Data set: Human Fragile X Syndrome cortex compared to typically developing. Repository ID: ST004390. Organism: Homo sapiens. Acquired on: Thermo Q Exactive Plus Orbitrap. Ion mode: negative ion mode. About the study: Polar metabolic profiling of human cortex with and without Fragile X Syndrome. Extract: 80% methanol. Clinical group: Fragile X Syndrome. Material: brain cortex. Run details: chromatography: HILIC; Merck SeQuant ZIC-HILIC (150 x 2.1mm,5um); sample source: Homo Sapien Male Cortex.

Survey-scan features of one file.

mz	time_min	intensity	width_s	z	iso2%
148.051	1.91	1.5e5	10	-	-
150.066	1.91	1.2e5	10	-	-
202.090	1.91	1.1e5	9	-	-
155.071	1.91	8.4e4	13	-	-
114.019	1.91	7.9e4	7	-	-
175.062	1.91	7.7e4	10	-	-
177.091	1.91	7.3e4	13	-	-
221.082	1.91	6.3e4	7	-	-
227.129	1.91	5.9e4	17	-	-
311.223	1.91	5.1e4	28	-	-
138.066	1.91	5.0e4	7	-	-
137.060	1.91	4.8e4	38	-	-
241.144	1.91	4.8e4	23	-	-
175.115	1.91	4.7e4	20	-	-
183.067	1.91	4.6e4	7	-	-
126.030	1.91	4.4e4	20	-	-
99.044	1.91	3.8e4	10	-	-
111.055	1.91	3.8e4	10	-	-
199.043	1.93	2.6e5	10	-	-
133.051	1.93	1.4e5	10	-	-
82.040	1.93	1.1e5	10	-	-
107.024	1.93	8.5e4	10	-	-
352.113	1.93	8.3e4	10	1	-
353.234	1.93	6.5e4	12	-	-
86.023	1.93	5.9e4	10	-	-
96.976	1.93	5.7e4	217	-	-
134.071	1.93	5.2e4	9	-	-
96.055	1.93	5.1e4	10	-	-
167.057	1.93	5.1e4	12	-	-
172.062	1.93	5.0e4	7	-	-
125.035	1.93	4.9e4	7	-	-
113.060	1.93	4.6e4	15	-	-
99.019	1.93	4.3e4	7	-	-
95.024	1.93	4.3e4	10	-	-
273.135	1.93	3.9e4	15	-	-
161.045	1.93	3.7e4	10	-	-
443.175	1.93	6.7e4	10	1	-
328.213	1.93	6.2e4	9	-	-
343.132	1.93	4.4e4	9	-	-
260.096	1.93	3.4e4	10	-	-
412.134	1.95	1.0e5	11	1	-
374.176	1.95	8.6e4	8	1	-
301.159	1.95	8.5e4	9	1	-
189.078	1.95	6.7e4	10	-	-
270.081	1.95	5.2e4	8	-	-
366.134	1.95	4.5e4	6	-	-
225.089	1.95	4.0e4	26	-	-
151.050	1.95	3.8e4	10	-	-
445.213	1.95	3.4e4	12	-	-
251.083	1.96	2.6e5	12	-	-
337.123	1.96	5.4e4	9	-	-
225.149	1.96	3.9e4	26	-	-
102.055	1.98	3.2e5	22	-	-
557.330	1.98	1.0e5	25	-	-
110.999	1.98	5.5e4	15	-	-
153.091	1.98	4.9e4	39	-	-
125.096	1.98	4.3e4	13	-	-
277.156	1.98	2.3e5	8	-	-
141.091	2.00	1.3e5	15	-	-
224.062	2.00	1.0e5	9	2	-
252.086	2.00	4.8e4	10	-	-
225.007	2.00	4.2e4	9	-	-
514.285	2.01	9.7e4	7	1	-
246.081	2.01	7.6e4	6	-	-
400.180	2.01	6.1e4	9	1	-
515.271	2.01	5.5e4	7	-	-
616.254	2.01	4.6e4	17	1	-
346.106	2.01	3.8e4	9	-	-
358.170	2.01	3.4e4	9	-	-
417.156	2.03	3.4e5	7	1	-
175.097	2.03	3.3e5	6	-	-
717.022	2.03	3.2e5	6	3	-
713.022	2.03	3.2e5	6	3	-
228.160	2.03	3.1e5	4	1	-
159.102	2.03	2.8e5	6	-	-
171.102	2.03	2.7e5	13	-	-
735.709	2.03	2.6e5	6	3	-
632.048	2.03	2.3e5	4	2	-
708.013	2.03	1.8e5	6	-	-
631.797	2.03	1.8e5	4	2	-
321.095	2.03	1.6e5	6	-	-
723.697	2.03	1.6e5	6	-	-
368.108	2.03	1.6e5	6	1	-
718.094	2.03	1.4e5	6	-	-
745.053	2.03	1.4e5	6	3	-
279.081	2.03	8.7e4	4	-	-
331.177	2.03	8.4e4	6	-	-
625.039	2.03	8.3e4	4	2	-
199.133	2.03	8.2e4	23	-	-
201.113	2.03	7.8e4	16	-	-
254.698	2.03	7.4e4	8	-	-
168.102	2.03	7.1e4	7	-	-
301.121	2.03	6.8e4	6	-	-
246.075	2.03	6.0e4	6	-	-
369.229	2.03	5.7e4	17	1	-
213.113	2.03	5.5e4	10	-	-
287.144	2.03	5.0e4	4	-	-
340.224	2.03	4.7e4	7	-	-
263.628	2.03	4.5e4	5	-	-
288.620	2.03	4.3e4	10	2	-
699.006	2.03	4.0e4	3	3	-
278.160	2.03	3.6e4	9	-	-
169.086	2.03	3.6e4	10	-	-
183.004	2.03	3.5e4	13	-	-
290.088	2.03	2.4e5	6	1	-
261.128	2.03	1.4e5	6	-	-
269.151	2.03	1.3e5	6	-	-
471.245	2.03	1.3e5	4	-	-
581.185	2.03	1.0e5	6	1	-
431.229	2.03	8.6e4	5	-	-
632.249	2.03	8.2e4	9	1	-
624.788	2.03	8.0e4	6	2	-
580.245	2.03	5.9e4	6	-	-
628.303	2.03	5.7e4	5	-	-
550.285	2.03	4.5e4	12	3	-
538.018	2.03	4.1e4	4	-	-
314.209	2.03	3.9e4	6	-	-
630.233	2.03	3.8e4	9	-	-
257.140	2.03	3.6e4	16	-	-
317.143	2.03	3.5e4	6	-	-
683.269	2.03	3.4e4	9	-	-
273.128	2.05	3.6e5	3	1	-
614.538	2.05	3.0e5	4	-	-
614.287	2.05	2.8e5	4	2	-
814.726	2.05	2.7e5	4	3	-
157.086	2.05	2.2e5	13	-	-
263.140	2.05	2.2e5	6	1	-
647.317	2.05	1.8e5	6	3	-
275.106	2.05	1.8e5	4	-	-
829.064	2.05	1.8e5	4	3	-
805.717	2.05	1.7e5	4	-	-
79.781	2.05	1.7e5	6	-	-
618.051	2.05	1.5e5	3	2	-
427.219	2.05	1.4e5	6	-	-
185.027	2.05	1.4e5	6	-	-
330.204	2.05	1.3e5	4	-	-
188.038	2.05	1.3e5	6	-	-
214.054	2.05	1.3e5	4	-	-
819.720	2.05	1.2e5	4	-	-
617.800	2.05	1.2e5	3	2	-
173.118	2.05	1.1e5	16	-	-
185.117	2.05	1.1e5	22	-	-
245.097	2.05	1.1e5	4	-	-
479.230	2.05	9.1e4	4	1	-
243.135	2.05	9.0e4	4	-	-
806.052	2.05	8.9e4	4	-	-
187.133	2.05	8.5e4	20	-	-
177.055	2.05	7.9e4	6	-	-
145.086	2.05	7.4e4	15	-	-
315.182	2.05	7.4e4	6	-	-
183.102	2.05	6.9e4	10	-	-
199.097	2.05	6.9e4	16	-	-
538.269	2.05	6.1e4	4	-	-
332.154	2.05	5.9e4	4	-	-
127.075	2.05	5.9e4	43	-	-
417.214	2.05	5.8e4	6	-	-
149.060	2.05	5.7e4	10	-	-
272.096	2.05	5.5e4	4	-	-
245.139	2.05	5.2e4	6	-	-
241.085	2.05	5.2e4	4	-	-
364.188	2.05	5.0e4	5	-	-
330.149	2.05	4.9e4	3	-	-
256.156	2.05	4.9e4	4	-	-
241.108	2.05	4.5e4	16	-	-
133.065	2.05	4.3e4	6	-	-
385.224	2.05	4.2e4	7	-	-
328.123	2.05	4.2e4	6	-	-
159.084	2.05	4.1e4	10	-	-
359.099	2.05	4.1e4	4	-	-
485.737	2.05	4.0e4	4	-	-
271.192	2.05	3.8e4	4	-	-
360.240	2.05	3.7e4	5	-	-
326.209	2.05	3.7e4	6	-	-
478.228	2.05	3.5e4	3	-	-
551.219	2.05	3.0e5	4	1	-
241.119	2.05	2.5e5	6	-	-
383.193	2.05	2.2e5	4	1	-
339.166	2.05	1.5e5	4	-	-
309.102	2.05	1.5e5	4	-	-
300.193	2.05	1.1e5	5	-	-
558.261	2.05	9.7e4	4	2	-
255.135	2.05	9.3e4	4	-	-
261.135	2.05	9.0e4	4	-	-
479.302	2.05	8.2e4	6	-	-
558.010	2.05	8.0e4	5	2	-
637.973	2.05	5.7e4	4	-	-
330.138	2.05	5.6e4	6	-	-
257.176	2.05	5.6e4	6	-	-
472.213	2.05	5.5e4	4	-	-
306.077	2.05	4.8e4	17	-	-
286.178	2.05	4.7e4	7	-	-
301.166	2.05	4.4e4	6	-	-
539.251	2.05	4.4e4	6	-	-
293.151	2.05	4.1e4	24	-	-
485.487	2.05	4.1e4	3	-	-
530.161	2.05	4.0e4	6	-	-
544.141	2.05	3.7e4	6	-	-
648.244	2.05	3.6e4	9	-	-
624.303	2.05	3.5e4	4	-	-
474.228	2.05	3.3e4	4	-	-
182.045	2.07	3.6e5	17	-	-
218.046	2.07	1.9e5	6	-	-
247.112	2.07	1.5e5	13	1	-
432.181	2.07	1.0e5	6	1	-
971.480	2.07	7.7e4	7	2	-
529.251	2.07	5.8e4	6	-	-
243.161	2.07	5.5e4	6	-	-
295.140	2.07	5.3e4	5	-	-
366.215	2.07	5.3e4	7	-	-
531.250	2.07	4.3e4	6	-	-
541.266	2.07	3.7e4	12	-	-
339.079	2.08	5.2e4	6	-	-
460.177	2.08	4.4e4	5	-	-
508.188	2.10	1.2e5	8	1	-
184.097	2.10	1.0e5	17	-	-
485.224	2.10	6.2e4	6	-	-
148.051	2.12	1.5e5	6	-	-
150.066	2.12	8.9e4	13	-	-
441.198	2.12	4.6e4	7	-	-
172.097	2.12	3.9e4	46	-	-
91.029	2.15	1.6e5	6	-	-
96.055	2.15	4.1e4	7	-	-
90.008	2.17	1.9e5	4	-	-
183.113	2.17	1.1e5	28	-	-
167.057	2.17	5.9e4	193	-	-
123.901	2.17	4.6e4	25	-	-
96.968	2.17	3.7e4	15	-	-
213.089	2.20	4.2e4	15	-	-
94.992	2.20	3.5e4	22	-	-
229.941	2.22	1.0e5	12	-	-
850.469	2.22	3.5e4	16	-	-
215.140	2.22	3.4e4	16	-	-
220.065	2.27	2.4e5	31	1	6
199.006	2.27	6.7e4	22	-	-
850.972	2.27	3.6e4	6	-	-
102.055	2.29	3.7e5	9	-	-
112.984	2.29	1.1e5	266	-	-
147.044	2.29	3.4e4	35	-	-
258.044	2.34	3.4e5	22	1	4
196.010	2.34	2.3e5	19	-	-
203.001	2.34	2.2e5	16	-	-
150.066	2.34	8.1e4	6	-	-
727.038	2.34	4.1e4	10	-	-
128.034	2.36	3.0e5	100	-	-
114.018	2.36	5.2e4	23	-	-
172.991	2.39	3.5e5	14	-	-
91.029	2.39	3.0e5	14	-	-
134.035	2.39	2.4e5	17	-	-
148.051	2.39	2.3e5	19	-	-
92.024	2.39	2.0e5	10	-	-
136.051	2.39	2.0e5	13	-	-
163.062	2.39	1.9e5	14	-	-
122.035	2.39	1.8e5	12	-	-
123.055	2.39	1.6e5	17	-	-
82.040	2.39	1.5e5	12	-	-
107.024	2.39	1.5e5	10	-	-
175.062	2.39	1.3e5	12	-	-
144.056	2.39	1.2e5	17	-	-
124.051	2.39	1.2e5	22	-	-
172.062	2.39	1.1e5	13	-	-
81.044	2.39	1.1e5	10	-	-
108.019	2.39	1.1e5	56	-	-
198.078	2.39	9.7e4	13	-	-
177.077	2.39	8.6e4	12	-	-
173.046	2.39	7.5e4	10	-	-
161.082	2.39	6.9e4	10	-	-
138.066	2.39	6.9e4	35	-	-
152.045	2.39	6.9e4	7	-	-
146.035	2.39	6.8e4	12	-	-
116.024	2.39	6.7e4	9	-	-
190.073	2.39	6.5e4	10	-	-
133.040	2.39	5.9e4	10	-	-
225.089	2.39	5.6e4	3	-	-
133.059	2.39	5.3e4	13	-	-
119.024	2.39	5.2e4	12	-	-
138.030	2.39	5.2e4	9	-	-
158.071	2.39	5.0e4	10	-	-
228.089	2.39	4.9e4	7	-	-
135.067	2.39	4.7e4	9	-	-
94.003	2.39	4.1e4	4	-	-
230.105	2.39	4.0e4	4	-	-
239.105	2.39	3.7e4	4	-	-
237.089	2.39	3.7e4	8	-	-
204.913	2.39	3.5e4	109	-	-
180.033	2.41	6.1e4	23	-	-
121.028	2.44	2.7e5	12	-	-
157.051	2.44	2.2e5	16	-	-
186.078	2.44	1.4e5	17	-	-
110.035	2.44	1.2e5	10	-	-
146.071	2.44	1.0e5	16	-	-
149.046	2.44	9.7e4	12	-	-
160.051	2.44	7.4e4	12	-	-
95.024	2.44	7.2e4	12	-	-
210.078	2.44	6.8e4	16	-	-
96.055	2.44	5.8e4	16	-	-
111.055	2.44	5.5e4	9	-	-
108.055	2.44	5.5e4	10	-	-
201.077	2.44	5.0e4	33	-	-
165.077	2.44	4.2e4	23	-	-
164.046	2.44	4.2e4	16	-	-
97.039	2.44	4.2e4	16	-	-
108.038	2.44	4.1e4	16	-	-
123.019	2.44	4.0e4	33	-	-
166.061	2.44	4.0e4	6	-	-
204.089	2.44	3.6e4	9	-	-
131.035	2.46	2.7e5	12	-	-
90.008	2.46	2.5e5	14	-	-
130.040	2.46	2.4e5	12	-	-
171.067	2.46	2.2e5	25	-	-
188.092	2.46	2.1e5	55	1	-
118.040	2.46	2.1e5	17	-	-
121.051	2.46	1.9e5	17	-	-
133.051	2.46	1.7e5	17	-	-
159.067	2.46	1.7e5	17	-	-
131.070	2.46	1.7e5	51	-	-
147.067	2.46	1.5e5	12	-	-
162.066	2.46	1.2e5	13	-	-
189.078	2.46	8.6e4	13	-	-
187.062	2.46	7.2e4	16	-	-
202.073	2.46	6.8e4	10	-	-
216.089	2.46	6.2e4	13	-	-
137.035	2.46	5.7e4	25	-	-
120.019	2.46	5.5e4	9	-	-
127.050	2.46	5.4e4	42	-	-
135.055	2.46	4.9e4	10	-	-
184.062	2.46	4.7e4	17	-	-
200.094	2.46	4.6e4	6	-	-
174.066	2.46	4.4e4	9	-	-
112.014	2.46	4.2e4	23	-	-
214.073	2.46	4.2e4	13	-	-
203.093	2.46	4.1e4	10	-	-
191.093	2.46	3.9e4	7	-	-
138.019	2.48	7.7e4	25	-	-
119.060	2.51	5.4e4	16	-	-
772.434	2.51	3.9e4	6	-	-
74.989	2.51	3.8e4	65	-	-
110.975	2.51	3.4e4	32	-	-
171.011	2.51	3.4e4	23	-	-
107.049	2.53	1.0e5	36	-	-
145.061	2.53	4.0e4	62	-	-
191.057	2.56	1.8e5	56	-	-
151.039	2.56	1.1e5	33	-	-
380.147	2.56	4.5e4	80	-	-
102.055	2.58	3.4e5	9	-	-
91.039	2.58	3.5e4	88	-	-
116.927	2.61	8.8e4	133	-	-
291.996	2.63	9.6e4	22	1	-
194.905	2.63	9.5e4	78	-	-
199.108	2.65	6.9e4	36	-	-
709.354	2.65	5.6e4	20	-	-
144.044	2.68	2.1e5	13	-	-
134.071	2.68	3.4e4	7	-	-
88.039	2.70	3.8e5	133	-	-
139.006	2.70	4.1e4	32	-	-
121.040	2.73	1.6e5	42	-	-
148.039	2.73	9.5e4	16	-	-
727.038	2.73	3.6e4	13	-	-
149.046	2.73	3.4e4	6	-	-
135.944	2.75	5.1e4	100	-	-
204.124	2.75	3.4e4	29	-	-
144.110	2.75	3.4e4	12	-	-
161.082	2.77	3.8e4	23	-	-
109.039	2.82	3.4e5	13	-	-
188.986	2.82	2.7e5	14	1	-
148.051	2.82	1.4e5	23	-	-
727.372	2.82	3.9e4	20	3	-
143.107	2.87	2.3e5	12	-	-
278.005	2.92	3.4e4	17	-	-
98.948	2.94	7.3e4	12	-	-
132.048	2.94	6.2e4	25	-	-
178.050	2.94	4.6e4	45	-	-
100.984	2.94	3.8e4	139	-	-
196.043	2.97	1.3e5	19	-	-
172.062	2.97	5.3e4	13	-	-
160.051	2.97	4.8e4	13	-	-
213.089	2.97	4.1e4	23	-	-
183.067	2.97	4.0e4	25	-	-
119.024	2.97	3.9e4	10	-	-
96.055	2.97	3.8e4	14	-	-
156.056	2.97	3.7e4	7	-	-
133.059	2.97	3.6e4	17	-	-
210.078	2.97	3.5e4	12	-	-
76.969	2.99	3.9e5	4	-	-
133.086	2.99	7.5e4	20	-	-
181.020	2.99	6.4e4	16	-	-
110.999	2.99	6.3e4	189	-	-
227.104	3.00	3.6e4	62	-	-
144.044	3.02	3.6e5	19	-	-
125.035	3.02	1.6e5	39	-	-
122.043	3.02	9.0e4	22	-	-
192.049	3.04	1.0e5	52	-	-
142.050	3.04	1.0e5	56	-	-
87.044	3.04	9.5e4	157	-	-
202.073	3.04	3.9e4	23	-	-
90.008	3.06	2.2e5	32	-	-
264.107	3.06	8.4e4	62	-	-
265.120	3.06	4.3e4	29	-	-
275.104	3.07	3.7e4	39	-	-
148.043	3.09	1.1e5	55	-	-
158.081	3.09	8.8e4	62	-	-
